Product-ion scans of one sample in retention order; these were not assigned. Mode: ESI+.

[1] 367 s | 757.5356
	86.0977 (int. 8)
	120.0808 (int. 5)
	129.0992 (int. 8)
	176.0348 (int. 6)
	179.1151 (int. 5)
	184.1410 (int. 5)
	199.1815 (int. 5)
	223.1183 (int. 6)
	226.0766 (int. 5)
	237.0416 (int. 5)
	247.0732 (int. 10)
	248.0751 (int. 6)
	279.1102 (int. 6)
	308.2901 (int. 5)
	325.3252 (int. 9)
	326.3081 (int. 7)
	329.9539 (int. 6)
	343.3318 (int. 100)
	343.3785 (int. 5)
	344.3332 (int. 24)
	350.1541 (int. 5)
	371.1842 (int. 5)
	384.2072 (int. 6)
	410.1335 (int. 6)
	413.2744 (int. 6)
	423.2279 (int. 5)
	432.7567 (int. 5)
	437.1931 (int. 17)
	438.1942 (int. 11)
	453.1772 (int. 6)
	453.6724 (int. 5)
	456.2037 (int. 5)
	461.1381 (int. 5)
	665.1758 (int. 5)
	670.0400 (int. 6)
	671.3219 (int. 5)

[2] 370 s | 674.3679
	46.9809 (int. 4)
	133.0569 (int. 5)
	155.1080 (int. 4)
	173.0351 (int. 4)
	185.0105 (int. 4)
	207.0168 (int. 4)
	225.1777 (int. 4)
	245.2558 (int. 4)
	258.1445 (int. 19)
	259.1581 (int. 4)
	260.1646 (int. 100)
	261.1657 (int. 9)
	262.1736 (int. 4)
	266.2495 (int. 3)
	274.1144 (int. 3)
	290.0792 (int. 3)
	294.8831 (int. 4)
	295.1904 (int. 4)
	299.1140 (int. 4)
	316.9973 (int. 5)
	324.8568 (int. 4)
	330.1452 (int. 4)
	339.3029 (int. 4)
	378.0636 (int. 5)
	386.9435 (int. 4)
	437.1884 (int. 25)
	438.9819 (int. 4)
	439.2043 (int. 4)
	461.0697 (int. 5)
	467.0221 (int. 4)
	508.3719 (int. 4)
	521.1493 (int. 5)
	552.8582 (int. 4)
	583.2545 (int. 4)
	584.3209 (int. 4)
	584.4362 (int. 4)

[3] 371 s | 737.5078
	114.0907 (int. 10)
	130.9989 (int. 9)
	139.0341 (int. 8)
	169.0393 (int. 8)
	171.0977 (int. 9)
	181.0973 (int. 7)
	185.8986 (int. 9)
	249.0154 (int. 8)
	293.2162 (int. 7)
	306.1237 (int. 6)
	306.2767 (int. 22)
	307.2906 (int. 10)
	323.1787 (int. 8)
	323.3038 (int. 72)
	324.1452 (int. 6)
	324.3074 (int. 24)
	325.3177 (int. 28)
	326.3240 (int. 9)
	329.1347 (int. 7)
	333.2299 (int. 6)
	362.9841 (int. 7)
	365.3057 (int. 8)
	371.2033 (int. 6)
	376.6851 (int. 7)
	377.2872 (int. 9)
	433.2779 (int. 6)
	437.1921 (int. 100)
	438.1957 (int. 30)
	439.2002 (int. 14)
	449.1489 (int. 7)
	464.3197 (int. 7)
	521.0224 (int. 7)
	559.2336 (int. 8)
	562.9866 (int. 7)
	567.0220 (int. 6)
	737.4990 (int. 11)

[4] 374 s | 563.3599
	91.0776 (int. 8)
	91.1117 (int. 6)
	102.9895 (int. 8)
	107.9666 (int. 8)
	124.0805 (int. 8)
	177.7954 (int. 9)
	230.1571 (int. 6)
	242.8679 (int. 9)
	244.9853 (int. 7)
	260.0808 (int. 7)
	270.1729 (int. 7)
	272.1977 (int. 20)
	273.2035 (int. 34)
	274.2080 (int. 12)
	276.1658 (int. 8)
	279.1902 (int. 7)
	281.7003 (int. 6)
	283.9335 (int. 8)
	288.1985 (int. 23)
	289.1979 (int. 33)
	290.1996 (int. 7)
	292.1663 (int. 60)
	292.3661 (int. 7)
	293.1690 (int. 12)
	294.1829 (int. 100)
	295.1851 (int. 27)
	309.0107 (int. 8)
	310.1809 (int. 8)
	312.1928 (int. 8)
	325.2587 (int. 8)
	360.1946 (int. 8)
	372.1733 (int. 7)
	379.0813 (int. 7)
	384.2037 (int. 8)
	392.9933 (int. 7)
	413.7409 (int. 7)

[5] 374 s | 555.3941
	56.9112 (int. 2)
	112.9999 (int. 2)
	146.9035 (int. 2)
	159.0684 (int. 4)
	160.0756 (int. 3)
	172.0733 (int. 2)
	192.8276 (int. 2)
	199.1027 (int. 2)
	212.9221 (int. 2)
	270.1848 (int. 75)
	271.1867 (int. 18)
	272.2001 (int. 48)
	273.2038 (int. 9)
	274.2069 (int. 2)
	284.2008 (int. 100)
	285.2036 (int. 33)
	286.2107 (int. 6)
	288.1952 (int. 23)
	289.2030 (int. 3)

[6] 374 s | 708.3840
	102.0596 (int. 9)
	117.1431 (int. 12)
	209.9966 (int. 11)
	223.1779 (int. 11)
	240.2325 (int. 7)
	273.9403 (int. 8)
	304.0511 (int. 8)
	308.9548 (int. 9)
	320.1805 (int. 9)
	324.1426 (int. 8)
	335.8226 (int. 8)
	345.0988 (int. 8)
	367.7112 (int. 11)
	376.9749 (int. 8)
	381.2713 (int. 8)
	398.1609 (int. 7)
	430.2216 (int. 8)
	436.5368 (int. 8)
	437.1945 (int. 100)
	437.2458 (int. 9)
	438.1950 (int. 45)
	439.1954 (int. 13)
	450.7855 (int. 7)
	455.3172 (int. 8)
	458.0318 (int. 8)
	458.8405 (int. 8)
	463.8276 (int. 11)
	464.9800 (int. 9)
	493.9761 (int. 8)
	498.1557 (int. 10)
	510.6206 (int. 10)
	525.2377 (int. 9)
	541.1982 (int. 7)
	595.6251 (int. 9)
	635.3008 (int. 10)
	706.3232 (int. 8)

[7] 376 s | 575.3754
	134.9951 (int. 6)
	168.1721 (int. 5)
	172.0821 (int. 5)
	176.0608 (int. 5)
	182.1396 (int. 8)
	190.0112 (int. 8)
	196.1460 (int. 5)
	200.1053 (int. 5)
	205.1678 (int. 7)
	213.0816 (int. 7)
	217.0610 (int. 5)
	253.1514 (int. 6)
	268.1671 (int. 7)
	271.1876 (int. 6)
	273.2059 (int. 7)
	284.2015 (int. 12)
	285.2009 (int. 6)
	288.1457 (int. 5)
	288.1962 (int. 100)
	289.0377 (int. 6)
	289.2010 (int. 30)
	290.1981 (int. 11)
	292.1638 (int. 11)
	294.1834 (int. 6)
	297.0002 (int. 6)
	301.1992 (int. 7)
	306.1752 (int. 12)
	307.1718 (int. 7)
	348.9093 (int. 6)
	381.2247 (int. 12)
	386.4709 (int. 6)
	388.8663 (int. 5)
	429.1584 (int. 5)
	492.9250 (int. 5)
	519.3317 (int. 7)
	575.3701 (int. 7)

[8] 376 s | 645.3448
	65.0678 (int. 6)
	106.1423 (int. 6)
	126.1016 (int. 7)
	188.0517 (int. 6)
	248.1099 (int. 6)
	272.2027 (int. 9)
	287.9709 (int. 6)
	297.1272 (int. 5)
	311.3672 (int. 6)
	315.1050 (int. 24)
	315.1706 (int. 6)
	315.2871 (int. 6)
	316.1042 (int. 15)
	319.1712 (int. 6)
	320.1842 (int. 6)
	325.3234 (int. 7)
	329.1640 (int. 5)
	333.1153 (int. 12)
	334.1070 (int. 8)
	353.2289 (int. 33)
	354.2265 (int. 14)
	357.1910 (int. 9)
	367.0446 (int. 6)
	367.0827 (int. 6)
	395.2431 (int. 5)
	422.7461 (int. 6)
	444.7913 (int. 5)
	475.2170 (int. 7)
	478.9640 (int. 6)
	499.2926 (int. 23)
	500.2827 (int. 7)
	503.2476 (int. 9)
	504.2505 (int. 6)
	505.0703 (int. 8)
	630.1522 (int. 6)
	645.3441 (int. 100)

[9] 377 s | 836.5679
	188.1007 (int. 6)
	215.1354 (int. 5)
	216.8737 (int. 5)
	265.7799 (int. 5)
	270.1861 (int. 5)
	272.0764 (int. 5)
	272.1996 (int. 9)
	273.2042 (int. 8)
	281.9674 (int. 5)
	285.2147 (int. 6)
	286.1285 (int. 5)
	288.1945 (int. 8)
	289.2044 (int. 6)
	292.1697 (int. 21)
	292.2167 (int. 6)
	293.1697 (int. 7)
	294.1825 (int. 100)
	294.2422 (int. 5)
	294.2831 (int. 4)
	295.1860 (int. 20)
	296.1822 (int. 7)
	310.1797 (int. 4)
	312.1976 (int. 5)
	334.0365 (int. 4)
	391.3165 (int. 4)
	435.2753 (int. 5)
	450.3089 (int. 5)
	521.6677 (int. 5)
	531.1224 (int. 5)
	532.6400 (int. 5)
	567.3589 (int. 5)
	569.1502 (int. 4)
	647.3559 (int. 5)
	660.1821 (int. 5)
	802.3860 (int. 4)
	804.2567 (int. 5)

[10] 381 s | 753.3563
	87.1019 (int. 19)
	112.9957 (int. 18)
	132.1010 (int. 70)
	133.1098 (int. 20)
	153.1216 (int. 22)
	171.1381 (int. 21)
	200.1025 (int. 19)
	227.0643 (int. 20)
	229.1208 (int. 43)
	250.0487 (int. 19)
	256.1683 (int. 18)
	257.0345 (int. 19)
	272.1763 (int. 17)
	288.2069 (int. 23)
	307.1091 (int. 18)
	326.1915 (int. 18)
	331.2477 (int. 17)
	339.2594 (int. 18)
	345.1123 (int. 17)
	379.9798 (int. 18)
	381.1396 (int. 21)
	382.1432 (int. 21)
	391.0844 (int. 18)
	425.2920 (int. 20)
	437.1915 (int. 22)
	466.1939 (int. 19)
	473.1631 (int. 24)
	490.1632 (int. 28)
	509.1913 (int. 31)
	538.2286 (int. 21)
	572.8028 (int. 18)
	586.3416 (int. 18)
	656.3616 (int. 19)
	661.3049 (int. 100)
	662.3058 (int. 64)
	663.3228 (int. 21)

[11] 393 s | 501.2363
	72.9701 (int. 11)
	87.9182 (int. 11)
	115.0354 (int. 11)
	143.0974 (int. 15)
	160.0690 (int. 12)
	164.9191 (int. 11)
	164.9548 (int. 14)
	167.0191 (int. 16)
	170.9937 (int. 11)
	182.0805 (int. 13)
	226.1036 (int. 14)
	235.0930 (int. 12)
	240.1183 (int. 12)
	245.2248 (int. 15)
	278.0766 (int. 11)
	291.1198 (int. 15)
	297.1646 (int. 11)
	317.1469 (int. 30)
	318.1524 (int. 21)
	324.1766 (int. 12)
	335.1535 (int. 100)
	336.1621 (int. 47)
	346.9328 (int. 14)
	350.7757 (int. 13)
	353.1587 (int. 59)
	354.1681 (int. 24)
	357.1487 (int. 15)
	366.2030 (int. 12)
	373.2246 (int. 11)
	409.1888 (int. 43)
	409.3610 (int. 11)
	410.2705 (int. 12)
	411.1814 (int. 11)
	436.1338 (int. 11)
	464.3584 (int. 12)
	487.0459 (int. 11)

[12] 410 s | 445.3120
	102.0955 (int. 16)
	134.0676 (int. 10)
	145.1041 (int. 11)
	146.1187 (int. 10)
	149.0141 (int. 11)
	161.0814 (int. 11)
	166.9806 (int. 10)
	167.0728 (int. 9)
	170.9935 (int. 9)
	181.0837 (int. 8)
	191.0261 (int. 9)
	197.0822 (int. 12)
	219.0950 (int. 9)
	226.1182 (int. 14)
	228.9669 (int. 8)
	272.1659 (int. 9)
	273.1901 (int. 11)
	288.2164 (int. 10)
	296.1609 (int. 9)
	301.0526 (int. 15)
	302.9492 (int. 11)
	303.1083 (int. 11)
	309.1498 (int. 10)
	316.1764 (int. 9)
	318.0101 (int. 9)
	327.1321 (int. 9)
	340.1454 (int. 11)
	343.1179 (int. 9)
	350.3248 (int. 8)
	367.7829 (int. 8)
	387.2365 (int. 9)
	397.0542 (int. 12)
	412.8550 (int. 13)
	438.1947 (int. 11)
	443.2486 (int. 9)
	445.3149 (int. 100)

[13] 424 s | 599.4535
	111.0430 (int. 7)
	116.0739 (int. 9)
	135.1009 (int. 9)
	171.1418 (int. 9)
	176.0685 (int. 8)
	180.0741 (int. 11)
	195.1226 (int. 10)
	196.8675 (int. 7)
	196.8982 (int. 8)
	208.9175 (int. 11)
	240.1243 (int. 9)
	243.2829 (int. 8)
	244.1518 (int. 8)
	245.8882 (int. 7)
	248.9745 (int. 9)
	250.1207 (int. 7)
	255.1032 (int. 7)
	283.1096 (int. 8)
	298.2146 (int. 23)
	298.8596 (int. 8)
	299.1037 (int. 8)
	299.2177 (int. 14)
	300.2296 (int. 100)
	301.2379 (int. 19)
	310.1120 (int. 7)
	312.1493 (int. 7)
	313.1933 (int. 7)
	317.2345 (int. 8)
	322.2822 (int. 7)
	331.1418 (int. 6)
	365.1383 (int. 6)
	373.1629 (int. 7)
	405.1884 (int. 7)
	447.1666 (int. 6)
	460.2334 (int. 8)
	479.2459 (int. 9)

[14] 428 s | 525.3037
	140.0695 (int. 12)
	143.0925 (int. 11)
	152.1169 (int. 10)
	160.9881 (int. 10)
	164.9240 (int. 11)
	169.0133 (int. 9)
	169.0520 (int. 12)
	175.1227 (int. 14)
	183.0990 (int. 26)
	184.0760 (int. 22)
	211.0952 (int. 9)
	227.0339 (int. 15)
	230.0180 (int. 10)
	242.9511 (int. 11)
	245.1218 (int. 10)
	269.1702 (int. 11)
	278.9207 (int. 11)
	329.1571 (int. 37)
	330.1481 (int. 12)
	330.1955 (int. 10)
	353.2182 (int. 9)
	357.1801 (int. 13)
	361.2360 (int. 11)
	378.9452 (int. 10)
	379.2450 (int. 35)
	380.2461 (int. 28)
	388.2817 (int. 13)
	407.2115 (int. 11)
	413.2632 (int. 11)
	414.9622 (int. 9)
	421.2545 (int. 10)
	424.1441 (int. 16)
	429.2236 (int. 10)
	452.2504 (int. 10)
	475.6751 (int. 10)
	525.3036 (int. 100)

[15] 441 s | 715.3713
	87.0442 (int. 18)
	93.0745 (int. 17)
	102.9005 (int. 17)
	117.0524 (int. 16)
	157.1197 (int. 15)
	172.0713 (int. 16)
	189.0747 (int. 16)
	211.1383 (int. 15)
	270.1003 (int. 15)
	287.1104 (int. 15)
	298.0110 (int. 16)
	305.1397 (int. 21)
	323.1424 (int. 15)
	335.1227 (int. 15)
	337.0177 (int. 19)
	348.9753 (int. 18)
	351.2889 (int. 17)
	353.0610 (int. 20)
	357.1145 (int. 100)
	358.1214 (int. 31)
	376.8117 (int. 17)
	381.2607 (int. 64)
	382.2660 (int. 25)
	389.0731 (int. 18)
	391.2878 (int. 19)
	409.0999 (int. 22)
	410.1006 (int. 17)
	437.1893 (int. 20)
	438.1965 (int. 16)
	527.3115 (int. 26)
	536.9504 (int. 17)
	545.2603 (int. 33)
	545.3576 (int. 19)
	575.5113 (int. 48)
	577.5176 (int. 20)
	585.4642 (int. 18)

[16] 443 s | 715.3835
	64.0120 (int. 7)
	94.0994 (int. 7)
	120.0827 (int. 7)
	127.1099 (int. 6)
	135.1191 (int. 6)
	147.0645 (int. 8)
	153.1296 (int. 17)
	154.1338 (int. 12)
	155.1374 (int. 7)
	161.0712 (int. 6)
	171.1359 (int. 28)
	172.1442 (int. 6)
	189.1511 (int. 7)
	190.0189 (int. 8)
	190.0792 (int. 6)
	191.1523 (int. 7)
	239.2332 (int. 7)
	303.7556 (int. 6)
	357.1177 (int. 63)
	357.1812 (int. 7)
	358.1199 (int. 11)
	375.1289 (int. 10)
	381.2575 (int. 26)
	382.2654 (int. 8)
	412.3538 (int. 6)
	460.1771 (int. 8)
	517.9945 (int. 6)
	527.2563 (int. 6)
	527.3118 (int. 18)
	545.2566 (int. 11)
	545.3203 (int. 6)
	546.2628 (int. 6)
	575.5001 (int. 10)
	576.5043 (int. 6)
	577.5151 (int. 10)
	715.3867 (int. 100)

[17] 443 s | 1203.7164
	121.1044 (int. 3)
	129.0527 (int. 4)
	147.0634 (int. 3)
	156.1468 (int. 3)
	164.0925 (int. 4)
	171.1387 (int. 3)
	179.1415 (int. 3)
	189.0789 (int. 7)
	189.1439 (int. 10)
	189.1770 (int. 3)
	215.1675 (int. 3)
	239.0943 (int. 3)
	257.1006 (int. 6)
	293.0862 (int. 3)
	293.1228 (int. 7)
	294.1273 (int. 4)
	301.1350 (int. 3)
	335.1261 (int. 3)
	359.2787 (int. 6)
	360.2805 (int. 7)
	361.2922 (int. 4)
	367.2802 (int. 4)
	385.2929 (int. 22)
	386.2988 (int. 5)
	477.3148 (int. 4)
	527.3179 (int. 45)
	527.3787 (int. 6)
	528.3232 (int. 14)
	529.3307 (int. 3)
	699.2944 (int. 5)
	699.3916 (int. 100)
	700.3937 (int. 51)
	700.5293 (int. 3)
	701.3954 (int. 15)
	702.3992 (int. 3)
	704.4177 (int. 4)

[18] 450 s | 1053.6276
	159.0695 (int. 5)
	171.0665 (int. 8)
	172.1420 (int. 5)
	189.0737 (int. 4)
	191.1527 (int. 4)
	228.7507 (int. 4)
	367.3755 (int. 5)
	379.1729 (int. 12)
	413.9954 (int. 4)
	437.2013 (int. 5)
	452.6949 (int. 5)
	461.2510 (int. 4)
	509.5023 (int. 5)
	516.3727 (int. 5)
	521.1722 (int. 5)
	523.4802 (int. 5)
	527.3137 (int. 15)
	528.3145 (int. 5)
	543.2703 (int. 5)
	543.8323 (int. 4)
	544.2911 (int. 9)
	546.3117 (int. 5)
	549.0276 (int. 4)
	549.3004 (int. 100)
	549.3992 (int. 4)
	550.3043 (int. 25)
	552.3117 (int. 5)
	554.3365 (int. 4)
	559.2900 (int. 4)
	563.3641 (int. 5)
	604.2576 (int. 4)
	702.4026 (int. 4)
	737.3032 (int. 4)
	737.3831 (int. 4)
	860.2607 (int. 6)
	1051.1742 (int. 5)

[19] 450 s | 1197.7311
	91.9694 (int. 14)
	111.0452 (int. 15)
	113.0590 (int. 17)
	130.1108 (int. 16)
	142.9143 (int. 14)
	147.0659 (int. 18)
	153.0624 (int. 20)
	171.0681 (int. 24)
	171.1336 (int. 25)
	172.0695 (int. 26)
	189.0770 (int. 100)
	190.0786 (int. 20)
	195.0700 (int. 25)
	239.0927 (int. 25)
	272.1302 (int. 14)
	275.1107 (int. 39)
	278.2043 (int. 16)
	293.1208 (int. 56)
	299.1086 (int. 23)
	317.1257 (int. 70)
	318.1169 (int. 13)
	319.1246 (int. 14)
	335.1316 (int. 77)
	336.1313 (int. 17)
	359.2791 (int. 73)
	360.2785 (int. 18)
	364.2616 (int. 13)
	387.3295 (int. 14)
	388.3213 (int. 19)
	445.1746 (int. 15)
	499.3274 (int. 14)
	527.3121 (int. 20)
	549.4836 (int. 18)
	691.5182 (int. 18)
	692.5358 (int. 14)
	1147.1781 (int. 16)

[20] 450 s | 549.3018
	104.9955 (int. 10)
	105.0350 (int. 8)
	121.0696 (int. 7)
	129.0562 (int. 10)
	130.0836 (int. 8)
	149.0178 (int. 16)
	171.1029 (int. 11)
	201.0822 (int. 10)
	215.0942 (int. 17)
	233.1142 (int. 15)
	234.1125 (int. 8)
	235.1082 (int. 12)
	242.1154 (int. 10)
	261.2585 (int. 10)
	269.2132 (int. 8)
	275.1288 (int. 8)
	292.1515 (int. 8)
	294.7944 (int. 7)
	302.1093 (int. 9)
	323.0715 (int. 10)
	327.1181 (int. 7)
	337.0803 (int. 10)
	339.2115 (int. 8)
	342.9305 (int. 8)
	343.9952 (int. 9)
	351.1394 (int. 7)
	370.0514 (int. 8)
	379.1702 (int. 100)
	380.1731 (int. 24)
	380.3050 (int. 7)
	385.0225 (int. 7)
	434.1556 (int. 9)
	455.1895 (int. 8)
	546.2968 (int. 8)
	547.3659 (int. 9)
	549.3002 (int. 10)

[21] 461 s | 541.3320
	85.0290 (int. 19)
	111.0411 (int. 16)
	124.1159 (int. 20)
	163.0760 (int. 20)
	169.0478 (int. 17)
	187.0590 (int. 23)
	187.1503 (int. 12)
	201.1471 (int. 13)
	201.9458 (int. 13)
	211.0956 (int. 14)
	211.1297 (int. 43)
	212.1342 (int. 34)
	215.0710 (int. 12)
	225.1482 (int. 39)
	225.1809 (int. 12)
	242.1496 (int. 12)
	247.0900 (int. 12)
	269.1347 (int. 15)
	279.1469 (int. 14)
	286.1821 (int. 12)
	290.1337 (int. 13)
	301.1669 (int. 13)
	309.1294 (int. 12)
	335.1853 (int. 12)
	357.1883 (int. 50)
	371.2035 (int. 30)
	372.2153 (int. 19)
	377.2256 (int. 13)
	395.2770 (int. 55)
	396.2796 (int. 26)
	397.2846 (int. 12)
	455.2407 (int. 14)
	466.2152 (int. 12)
	539.2343 (int. 13)
	539.3560 (int. 12)
	541.3349 (int. 100)

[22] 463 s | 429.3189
	89.0627 (int. 9)
	105.0718 (int. 6)
	106.0767 (int. 8)
	115.1123 (int. 8)
	121.1004 (int. 5)
	128.9638 (int. 7)
	129.0586 (int. 8)
	143.1212 (int. 6)
	154.9523 (int. 7)
	164.9268 (int. 6)
	171.0952 (int. 5)
	172.0926 (int. 7)
	173.1373 (int. 8)
	255.2115 (int. 7)
	261.9210 (int. 9)
	264.9637 (int. 8)
	288.1968 (int. 4)
	289.1154 (int. 6)
	299.2347 (int. 7)
	302.1787 (int. 7)
	303.1713 (int. 5)
	311.1776 (int. 5)
	313.2148 (int. 6)
	313.2676 (int. 6)
	314.2112 (int. 8)
	324.3295 (int. 8)
	327.0825 (int. 6)
	327.1076 (int. 7)
	327.1580 (int. 8)
	335.2145 (int. 6)
	337.1974 (int. 5)
	338.0229 (int. 5)
	373.2171 (int. 6)
	375.6791 (int. 7)
	410.3392 (int. 5)
	429.3186 (int. 100)

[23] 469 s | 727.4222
	87.0313 (int. 4)
	102.0915 (int. 5)
	113.0631 (int. 5)
	153.1287 (int. 4)
	166.1671 (int. 4)
	183.1717 (int. 5)
	201.0820 (int. 6)
	208.1768 (int. 4)
	211.1302 (int. 6)
	244.2046 (int. 5)
	283.2568 (int. 6)
	299.3065 (int. 4)
	300.3495 (int. 5)
	315.1056 (int. 17)
	333.1126 (int. 9)
	369.1912 (int. 6)
	382.1718 (int. 5)
	397.2275 (int. 7)
	427.2339 (int. 4)
	434.1761 (int. 4)
	434.7686 (int. 4)
	435.3102 (int. 12)
	436.3114 (int. 19)
	477.5457 (int. 4)
	503.2444 (int. 9)
	505.2480 (int. 7)
	538.4954 (int. 4)
	551.5049 (int. 6)
	557.2916 (int. 5)
	581.3696 (int. 15)
	582.1651 (int. 4)
	582.3731 (int. 5)
	683.8904 (int. 4)
	685.4305 (int. 5)
	725.4146 (int. 4)
	727.4227 (int. 100)

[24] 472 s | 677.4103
	86.0955 (int. 5)
	102.0675 (int. 7)
	111.0473 (int. 5)
	129.0540 (int. 9)
	147.1131 (int. 6)
	161.1312 (int. 6)
	171.1408 (int. 14)
	179.1434 (int. 6)
	187.0877 (int. 5)
	199.1699 (int. 5)
	226.2022 (int. 7)
	294.1293 (int. 5)
	301.1137 (int. 5)
	315.1068 (int. 5)
	322.2324 (int. 6)
	329.2394 (int. 5)
	343.1105 (int. 5)
	345.1540 (int. 6)
	347.1512 (int. 6)
	349.2715 (int. 7)
	350.1653 (int. 7)
	350.2273 (int. 6)
	350.2644 (int. 5)
	351.2471 (int. 100)
	352.2490 (int. 17)
	353.2503 (int. 5)
	365.1386 (int. 5)
	381.1873 (int. 5)
	381.2571 (int. 5)
	405.1487 (int. 7)
	419.1849 (int. 5)
	484.4346 (int. 5)
	495.2776 (int. 5)
	551.3223 (int. 6)
	585.3019 (int. 6)
	607.3785 (int. 8)

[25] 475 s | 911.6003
	127.0361 (int. 7)
	171.1391 (int. 6)
	179.2080 (int. 8)
	189.1541 (int. 9)
	220.9586 (int. 7)
	274.9706 (int. 6)
	311.1489 (int. 7)
	311.2611 (int. 9)
	326.2806 (int. 6)
	380.4248 (int. 8)
	381.2628 (int. 8)
	384.7720 (int. 6)
	434.2587 (int. 6)
	487.2426 (int. 6)
	510.9296 (int. 6)
	537.4714 (int. 6)
	547.4630 (int. 7)
	552.8298 (int. 6)
	553.2599 (int. 6)
	553.3356 (int. 100)
	553.4201 (int. 6)
	554.3386 (int. 50)
	555.3390 (int. 24)
	556.3596 (int. 8)
	562.9672 (int. 7)
	575.3068 (int. 6)
	585.2097 (int. 7)
	599.2195 (int. 7)
	605.1367 (int. 6)
	626.1035 (int. 7)
	670.9092 (int. 7)
	709.1882 (int. 7)
	738.2365 (int. 7)
	749.5411 (int. 6)
	822.2936 (int. 7)
	909.5286 (int. 6)

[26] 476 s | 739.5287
	120.0937 (int. 9)
	132.1525 (int. 8)
	137.1277 (int. 7)
	140.0671 (int. 7)
	171.1364 (int. 7)
	175.0989 (int. 6)
	182.0157 (int. 6)
	189.0720 (int. 6)
	193.1226 (int. 6)
	197.1128 (int. 6)
	198.1328 (int. 7)
	211.1253 (int. 8)
	219.0919 (int. 6)
	233.1064 (int. 6)
	321.2334 (int. 5)
	324.0865 (int. 6)
	361.8217 (int. 6)
	378.2834 (int. 6)
	381.2615 (int. 100)
	382.2620 (int. 35)
	383.2651 (int. 6)
	384.1988 (int. 6)
	396.4284 (int. 5)
	413.2683 (int. 6)
	416.2141 (int. 5)
	427.1336 (int. 5)
	431.1034 (int. 7)
	517.8455 (int. 8)
	551.0407 (int. 7)
	551.5012 (int. 10)
	552.5015 (int. 6)
	567.2783 (int. 6)
	598.4941 (int. 6)
	599.5209 (int. 6)
	639.2737 (int. 5)
	737.5070 (int. 5)

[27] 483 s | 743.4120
	81.0692 (int. 11)
	109.0973 (int. 11)
	142.8312 (int. 10)
	171.0640 (int. 10)
	195.0025 (int. 31)
	198.2173 (int. 12)
	239.1614 (int. 11)
	255.0909 (int. 13)
	331.1396 (int. 11)
	340.1680 (int. 13)
	355.0893 (int. 11)
	357.1136 (int. 46)
	357.1789 (int. 13)
	360.1229 (int. 11)
	375.1244 (int. 10)
	388.2942 (int. 10)
	391.3163 (int. 11)
	402.2930 (int. 10)
	409.2912 (int. 44)
	409.3330 (int. 14)
	410.9958 (int. 14)
	411.2981 (int. 10)
	421.1859 (int. 10)
	458.2913 (int. 14)
	463.2583 (int. 11)
	546.2600 (int. 10)
	551.5084 (int. 14)
	555.3439 (int. 11)
	566.4924 (int. 10)
	572.3413 (int. 11)
	575.5141 (int. 10)
	601.1931 (int. 12)
	695.4029 (int. 11)
	703.3781 (int. 13)
	741.4019 (int. 37)
	743.4178 (int. 100)

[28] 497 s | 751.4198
	115.9262 (int. 12)
	117.0892 (int. 12)
	133.0959 (int. 12)
	216.0955 (int. 12)
	251.0519 (int. 13)
	261.8275 (int. 12)
	286.1786 (int. 11)
	354.2355 (int. 11)
	365.2867 (int. 18)
	391.6858 (int. 12)
	407.1949 (int. 13)
	407.2729 (int. 91)
	408.2805 (int. 15)
	409.2791 (int. 27)
	411.1608 (int. 15)
	411.2681 (int. 11)
	412.2580 (int. 14)
	413.2659 (int. 19)
	419.3314 (int. 11)
	421.2121 (int. 18)
	423.2607 (int. 11)
	435.1338 (int. 11)
	447.7514 (int. 16)
	449.2417 (int. 11)
	469.3192 (int. 17)
	473.0864 (int. 16)
	526.3633 (int. 11)
	531.1356 (int. 11)
	553.2579 (int. 100)
	554.2598 (int. 30)
	555.2649 (int. 11)
	607.2029 (int. 14)
	668.2660 (int. 11)
	718.4518 (int. 11)
	748.4415 (int. 24)
	751.4290 (int. 85)

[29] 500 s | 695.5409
	83.0879 (int. 5)
	84.0893 (int. 4)
	85.1022 (int. 4)
	129.9814 (int. 5)
	135.0084 (int. 4)
	137.1371 (int. 4)
	142.9546 (int. 4)
	165.1257 (int. 4)
	178.0311 (int. 4)
	195.1030 (int. 4)
	212.9710 (int. 4)
	226.9261 (int. 5)
	239.2376 (int. 5)
	311.2893 (int. 4)
	337.1037 (int. 5)
	338.1247 (int. 4)
	339.1197 (int. 4)
	340.3272 (int. 4)
	343.2211 (int. 4)
	353.2654 (int. 21)
	354.2673 (int. 11)
	365.2661 (int. 100)
	366.0466 (int. 5)
	366.2696 (int. 27)
	367.2676 (int. 13)
	369.1988 (int. 5)
	394.2848 (int. 4)
	517.0004 (int. 4)
	523.4651 (int. 6)
	526.4767 (int. 4)
	549.4883 (int. 5)
	550.4957 (int. 4)
	551.5000 (int. 5)
	552.5090 (int. 4)
	640.3654 (int. 5)
	692.5233 (int. 6)

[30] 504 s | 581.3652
	125.0212 (int. 15)
	133.0869 (int. 12)
	140.0699 (int. 13)
	166.1700 (int. 12)
	177.1123 (int. 12)
	187.0592 (int. 18)
	211.0991 (int. 25)
	211.1276 (int. 12)
	229.1420 (int. 13)
	249.9043 (int. 16)
	250.0677 (int. 14)
	251.0916 (int. 20)
	252.1243 (int. 17)
	253.1421 (int. 13)
	265.1754 (int. 22)
	270.1861 (int. 13)
	299.2556 (int. 14)
	306.2599 (int. 16)
	337.1100 (int. 13)
	337.2012 (int. 14)
	339.1314 (int. 14)
	343.1617 (int. 15)
	353.2639 (int. 15)
	357.1814 (int. 21)
	358.1926 (int. 12)
	383.3199 (int. 13)
	393.1158 (int. 12)
	409.2690 (int. 12)
	411.2339 (int. 23)
	435.3026 (int. 19)
	449.2802 (int. 19)
	463.3870 (int. 17)
	477.3295 (int. 15)
	519.3138 (int. 17)
	535.4653 (int. 15)
	581.3679 (int. 100)

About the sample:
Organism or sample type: Escherichia coli
Mass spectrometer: maXis
Preparation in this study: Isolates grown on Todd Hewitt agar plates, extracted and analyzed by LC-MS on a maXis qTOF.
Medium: Todd Hewitt agar
Material: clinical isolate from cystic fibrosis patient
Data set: CF Strains Todd Hewitt Agar
